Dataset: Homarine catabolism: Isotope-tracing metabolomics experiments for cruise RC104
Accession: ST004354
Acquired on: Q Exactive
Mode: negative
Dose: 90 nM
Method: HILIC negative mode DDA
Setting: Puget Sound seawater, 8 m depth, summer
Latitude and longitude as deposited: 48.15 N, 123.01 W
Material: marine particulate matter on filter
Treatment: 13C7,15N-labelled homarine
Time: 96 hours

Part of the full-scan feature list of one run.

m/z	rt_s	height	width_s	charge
207.8981	583	3.5e4	22	-
332.8825	583	1.7e4	14	-
218.8953	585	6.4e4	74	-
252.7390	585	3.5e4	16	-
155.8645	585	2.9e4	16	-
211.9117	585	2.8e4	25	-
156.0002	585	2.6e4	11	-
211.9460	585	2.6e4	15	-
254.7367	585	2.3e4	19	-
212.2364	585	2.2e4	25	-
213.7834	586	7.7e4	19	-
203.8549	586	3.4e4	18	-
214.7824	586	2.9e4	22	-
193.8148	586	2.6e4	23	-
245.8076	586	2.2e4	20	-
180.8123	587	3.6e4	9	-
156.8723	587	2.7e4	38	-
193.0709	587	2.3e4	14	-
174.8599	587	1.5e4	11	-
146.0964	587	1.4e4	11	-
145.0508	588	1.0e5	14	-
136.8905	588	9.9e4	46	-
199.8597	588	7.5e4	19	-
210.9492	588	2.2e4	15	-
132.8989	588	2.1e4	58	-
186.9238	588	1.9e4	20	-
134.0712	588	1.9e4	10	-
165.8933	588	1.6e4	24	-
201.8577	590	8.1e4	20	-
135.8936	590	3.7e4	48	-
250.7413	590	1.6e4	7	-
93.0438	591	2.8e4	10	-
78.9577	591	2.6e4	12	-
171.8307	592	4.2e4	17	-
154.8744	592	2.9e4	33	-
173.0460	592	2.1e4	32	-
210.9538	592	1.9e4	26	-
212.8610	592	1.6e4	7	-
76.9576	593	2.0e4	23	-
92.0241	594	9.8e4	18	-
164.8383	594	5.8e4	9	-
211.2791	594	4.2e4	15	-
141.0658	594	3.9e4	12	-
175.0616	594	3.0e4	18	-
90.0084	594	3.0e4	13	-
258.8950	594	2.1e4	11	-
158.8695	594	2.0e4	23	-
260.7404	594	1.4e4	11	-
108.0384	594	1.4e4	17	-
210.7855	594	1.3e4	21	-
253.0925	596	3.0e4	11	-
74.0234	596	2.8e4	24	-
206.7910	596	2.2e4	29	-
148.0505	597	7.3e4	51	-
158.0072	597	3.5e4	38	-
74.9606	597	3.0e4	40	-
222.7835	597	2.8e4	23	-
113.0343	597	1.5e4	26	-
76.9867	597	1.4e4	19	-
131.0351	598	8.4e4	19	-
220.7860	598	7.9e4	20	-
96.9760	598	5.4e4	11	-
292.8740	598	3.4e4	12	-
114.8943	598	3.2e4	31	-
258.9819	598	2.9e4	17	-
65.9972	598	2.9e4	23	-
119.0238	598	2.4e4	42	-
184.0620	598	2.0e4	12	-
123.0187	598	1.8e4	22	-
156.0556	598	1.4e4	8	-
178.8329	599	6.9e4	23	-
216.7905	599	5.6e4	22	-
208.7888	599	3.9e4	18	-
260.9799	599	3.1e4	14	-
114.0184	599	2.8e4	15	-
256.0590	599	2.7e4	24	-
69.0081	599	1.7e4	7	-
174.8277	599	1.4e4	11	-
150.9493	600	4.4e4	32	-
98.9726	600	4.1e4	12	-
116.8922	600	3.0e4	18	-
121.0282	600	2.2e4	44	-
138.8589	600	1.8e4	17	-
296.8688	600	1.8e4	17	-
115.0387	600	1.4e4	13	-
133.0507	602	7.0e4	34	-
118.0398	602	6.5e4	23	-
93.0081	602	5.8e4	14	-
147.0665	602	4.5e4	49	-
111.0187	602	3.1e4	19	-
198.0778	602	2.8e4	15	-
173.0820	602	2.3e4	60	-
177.0772	602	2.3e4	15	-
202.0726	602	1.9e4	21	-
129.0909	602	1.8e4	16	-
140.0454	602	1.7e4	15	-
80.9202	602	1.5e4	15	-
284.2673	602	1.5e4	24	-
210.9412	603	4.8e4	44	-
96.9760	603	4.4e4	14	-
294.8715	603	3.8e4	19	-
180.0657	603	3.8e4	20	-
61.9980	603	3.0e4	39	-
172.0619	603	2.3e4	28	-
152.0454	603	2.2e4	24	-
190.8762	603	1.9e4	19	-
191.0189	603	1.6e4	33	-
165.0771	603	1.4e4	16	-
342.8380	604	3.5e4	13	-
216.0983	604	3.3e4	45	-
344.8350	604	2.1e4	26	-
306.8703	604	1.9e4	13	-
222.8142	604	1.8e4	42	-
137.8907	604	1.5e4	28	-
217.0292	605	5.3e4	19	-
89.0230	605	5.2e4	38	-
136.9902	605	2.2e4	59	-
308.8677	605	2.0e4	18	-
166.8325	605	1.6e4	36	-
116.0024	605	1.6e4	7	-
78.9131	605	1.6e4	14	-
121.0507	606	6.6e4	15	-
157.0051	606	5.6e4	37	-
153.8675	606	4.4e4	58	-
96.9207	606	3.8e4	16	-
330.9186	606	3.2e4	24	-
146.0236	606	1.7e4	15	-
161.0822	606	1.7e4	36	-
101.0231	606	1.7e4	50	-
340.8408	606	1.6e4	20	-
256.8972	606	1.5e4	16	-
312.9081	608	5.1e4	17	-
116.0241	608	3.0e4	20	-
248.9153	608	2.9e4	27	-
212.0173	608	2.2e4	27	-
212.9597	608	2.1e4	35	-
104.0241	608	2.0e4	9	-
61.0167	609	1.0e5	10	-
246.9182	609	3.3e4	14	-
270.9630	609	3.0e4	24	-
125.0344	609	2.9e4	34	-
272.9601	609	2.9e4	22	-
169.8342	609	2.6e4	12	-
120.0554	610	9.1e4	40	-
61.0169	610	6.9e4	16	-
163.0615	610	6.8e4	15	-
157.0509	610	6.3e4	21	-
171.0667	610	6.3e4	14	-
124.0504	610	5.5e4	29	-
150.0662	610	5.0e4	13	-
189.0772	610	2.7e4	39	-
187.0613	610	1.9e4	29	-
172.9569	610	1.8e4	18	-
216.9417	610	1.6e4	8	-
171.8309	611	5.3e4	32	-
98.9726	611	5.2e4	11	-
159.0665	611	4.5e4	29	-
198.9536	611	3.9e4	33	-
252.9186	611	3.2e4	33	-
286.9116	611	2.5e4	21	-
212.1323	611	2.2e4	16	-
129.0032	611	2.1e4	17	-
272.8955	611	2.0e4	15	-
310.8566	611	2.0e4	15	-
200.0933	611	1.7e4	26	-
314.9049	611	1.7e4	21	-
180.9305	611	1.6e4	26	-
89.0131	611	1.5e4	23	-
270.8983	611	1.4e4	8	-
136.8763	612	1.0e5	20	-
116.8922	612	2.9e4	19	-
152.0012	612	2.4e4	25	-
144.9537	612	1.6e4	21	-
129.0544	612	1.5e4	19	-
211.9117	612	1.4e4	11	-
61.1150	613	1.0e5	46	-
216.9336	613	6.4e4	13	-
210.9310	613	5.3e4	18	-
158.8456	613	4.1e4	36	-
146.9693	613	3.2e4	16	-
140.8713	613	3.1e4	20	-
302.0251	613	2.5e4	25	-
168.0326	613	2.0e4	26	-
216.9419	613	1.7e4	15	-
87.0074	615	9.9e4	47	-
138.8744	615	8.9e4	32	-
116.0026	615	4.6e4	14	-
164.9355	615	4.5e4	13	-
156.0003	615	3.7e4	25	-
166.9327	615	3.1e4	14	-
121.0394	615	2.8e4	36	-
211.2789	615	2.5e4	9	-
258.9207	615	2.1e4	23	-
61.0255	615	1.7e4	24	-
196.0640	615	1.7e4	31	-
244.0822	616	9.7e4	42	-
96.9207	616	6.3e4	13	-
107.0238	616	4.8e4	29	-
156.9899	616	4.5e4	17	-
166.8339	616	3.9e4	30	-
61.1153	616	3.1e4	7	-
170.9959	616	2.6e4	32	-
206.9827	616	1.3e4	12	-
66.0084	617	3.3e4	11	-
108.0190	617	3.3e4	14	-
252.9411	617	3.1e4	26	-
249.9250	617	2.7e4	11	-
161.8413	617	2.5e4	33	-
173.8280	617	2.4e4	38	-
308.8595	617	2.2e4	17	-
184.0619	617	1.5e4	14	-
61.9902	617	1.4e4	12	-
71.0125	618	4.4e4	18	-
152.9466	618	2.1e4	49	-
306.8623	618	1.6e4	12	-
163.8385	618	1.6e4	33	-
187.0967	619	5.4e4	40	-
168.8310	619	1.9e4	33	-
177.8589	621	1.8e4	9	-
96.9531	622	2.7e4	45	-
222.9705	622	2.1e4	13	-
232.9241	622	2.0e4	22	-
196.0640	622	1.5e4	14	-
131.0351	623	6.6e4	18	-
159.0663	623	4.4e4	10	-
163.0269	623	3.6e4	18	-
79.9560	623	2.8e4	32	-
169.9164	623	2.1e4	19	-
220.9735	623	2.0e4	9	-
166.0612	623	2.0e4	10	-
333.0188	623	1.6e4	5	-
140.0453	623	1.3e4	12	-
226.8085	624	2.9e4	32	-
166.8351	624	2.8e4	55	-
128.8815	624	2.3e4	6	-
160.0506	624	2.1e4	47	-
234.1343	624	1.5e4	20	-
328.1681	624	1.3e4	25	-
96.9207	625	7.4e4	6	-
98.9726	625	7.1e4	14	-
61.0361	625	4.4e4	8	-
185.9487	625	2.1e4	31	-
211.2788	625	1.7e4	17	-
180.8586	627	2.1e4	20	-
116.0026	628	6.5e4	7	-
306.0877	628	3.3e4	14	-
160.8427	628	2.2e4	16	-
164.0377	628	1.6e4	17	-
96.9850	628	1.5e4	47	-
146.0236	628	1.5e4	11	-
130.8603	628	1.4e4	25	-
97.9718	629	1.1e5	35	-
96.9207	629	8.0e4	3	-
159.0764	629	3.5e4	13	-
270.1111	630	4.8e4	20	-
117.9996	630	4.0e4	17	-
130.0497	630	2.8e4	40	-
130.8972	630	2.6e4	10	-
142.0498	630	1.9e4	25	-
61.0257	630	1.6e4	25	-
152.9466	631	1.4e4	7	-
148.0505	633	1.0e5	7	-
130.0399	633	1.0e5	19	-
131.0351	633	9.5e4	7	-
120.0554	633	9.5e4	6	-
122.0347	633	8.8e4	6	-
134.0348	633	8.7e4	6	-
136.0504	633	8.2e4	6	-
118.0398	633	6.5e4	17	-
246.0568	633	6.3e4	60	-
171.0667	633	6.2e4	6	-
121.0507	633	6.0e4	16	-
159.0666	633	5.6e4	7	-
110.0347	633	5.5e4	15	-
124.0504	633	5.3e4	5	-
186.0776	633	5.0e4	7	-
147.0665	633	3.7e4	16	-
96.0077	633	3.0e4	28	-
172.0273	633	3.0e4	19	-
202.0726	633	2.6e4	11	-
89.0132	633	2.4e4	7	-
119.0238	633	2.3e4	12	-
173.0448	633	2.2e4	36	-
123.0187	633	1.8e4	26	-
216.0884	633	1.5e4	13	-
158.0462	633	1.5e4	11	-
172.9101	633	1.5e4	15	-
98.9726	634	8.1e4	16	-
66.0084	634	2.7e4	20	-
62.9912	634	1.4e4	10	-
96.7221	634	1.3e4	11	-
61.0168	635	8.9e4	10	-
247.9404	635	1.9e4	14	-
347.0153	635	1.4e4	11	-
96.9208	636	7.6e4	16	-
61.0165	636	5.7e4	16	-
247.0400	636	3.6e4	17	-
155.0139	636	2.8e4	20	-
200.0933	636	1.6e4	13	-
97.0185	636	1.6e4	16	-
136.0321	636	1.5e4	27	-
61.0364	636	1.5e4	17	-
302.0263	637	3.9e4	8	-
219.0449	639	7.1e4	20	-
133.0507	639	4.7e4	11	-
159.0667	639	2.2e4	14	-
183.9507	639	2.1e4	41	-
222.0097	639	1.9e4	22	-
100.0026	639	1.8e4	46	-
196.0642	640	1.5e4	17	-
63.9994	640	1.4e4	11	-
181.0708	641	4.4e4	17	-
110.8977	641	3.5e4	72	-
61.9980	641	2.6e4	10	-
138.0184	641	1.8e4	28	-
246.0462	642	1.1e5	38	-
116.0026	642	7.4e4	16	-
61.9839	642	3.3e4	13	-
247.0470	642	3.1e4	11	-
339.9667	642	1.9e4	11	-
180.9458	642	1.6e4	15	-
99.9244	642	1.4e4	10	-
342.9599	644	2.2e4	15	-
180.8587	644	1.9e4	32	-
123.0551	644	1.8e4	6	-
127.9422	645	4.4e4	28	-
145.0494	645	4.1e4	43	-
301.9823	645	3.3e4	23	-
303.9794	645	2.7e4	18	-
96.9522	645	2.3e4	17	-
328.4839	645	1.6e4	9	-
226.0038	645	1.6e4	5	-
197.9724	646	8.0e4	27	-
199.9695	646	2.4e4	18	-
224.0068	646	2.3e4	37	-
130.9950	646	2.0e4	79	-
328.1683	646	1.8e4	11	-
299.9853	646	1.5e4	24	-
149.0444	647	8.8e4	42	-
106.9214	647	8.6e4	27	-
61.0167	647	5.5e4	8	-
116.0340	647	3.1e4	56	-
133.0507	647	3.1e4	9	-
466.9826	647	2.6e4	9	-
356.9826	647	2.6e4	17	-
146.9659	647	1.8e4	24	-
354.9856	647	1.6e4	23	-
148.8627	648	1.1e5	27	-
91.9654	648	5.0e4	24	-
105.0180	648	3.9e4	47	-
460.9920	648	3.1e4	14	-
329.4825	648	2.3e4	23	-
462.9892	649	5.2e4	15	-
130.9561	649	3.9e4	43	-
597.4935	649	2.4e4	8	-
108.9185	650	7.8e4	29	-
117.9997	650	6.8e4	28	-
184.0065	650	4.9e4	37	-
176.9516	650	2.6e4	16	-
178.9487	650	2.3e4	15	-
116.0026	652	9.5e4	18	-
98.9726	652	7.3e4	6	-
248.9790	652	3.6e4	21	-
110.9156	652	2.7e4	31	-
246.9819	652	2.7e4	20	-
250.9761	652	2.4e4	24	-
171.0033	652	2.2e4	57	-
157.1224	652	2.0e4	25	-
61.9780	652	2.0e4	46	-
96.9588	652	1.9e4	18	-
61.0167	653	3.8e4	8	-
169.0065	653	2.1e4	43	-
330.4809	653	2.1e4	14	-
305.9765	653	1.4e4	14	-
61.9902	654	4.1e4	29	-
168.8311	654	1.3e4	13	-
61.0005	655	1.0e5	11	-
464.9857	655	2.9e4	23	-
95.9844	655	1.4e4	21	-
98.9726	657	1.0e5	7	-
131.0352	657	7.0e4	5	-
108.9006	657	5.2e4	58	-
157.0510	657	5.1e4	5	-
93.0081	657	5.0e4	10	-
150.0661	657	4.0e4	19	-
147.0665	657	3.3e4	20	-
116.0241	657	3.3e4	15	-
96.9858	657	2.4e4	31	-
146.0713	657	2.3e4	12	-
89.0132	657	1.7e4	13	-
105.9881	657	1.3e4	18	-
131.2757	658	1.5e4	18	-
61.0140	658	1.4e4	13	-
123.7134	658	1.4e4	62	-
61.0168	659	6.1e4	6	-
128.0341	659	4.1e4	44	-
62.9841	659	3.5e4	46	-
102.0183	659	2.9e4	61	-
96.7223	659	2.1e4	24	-
97.0186	659	1.7e4	9	-
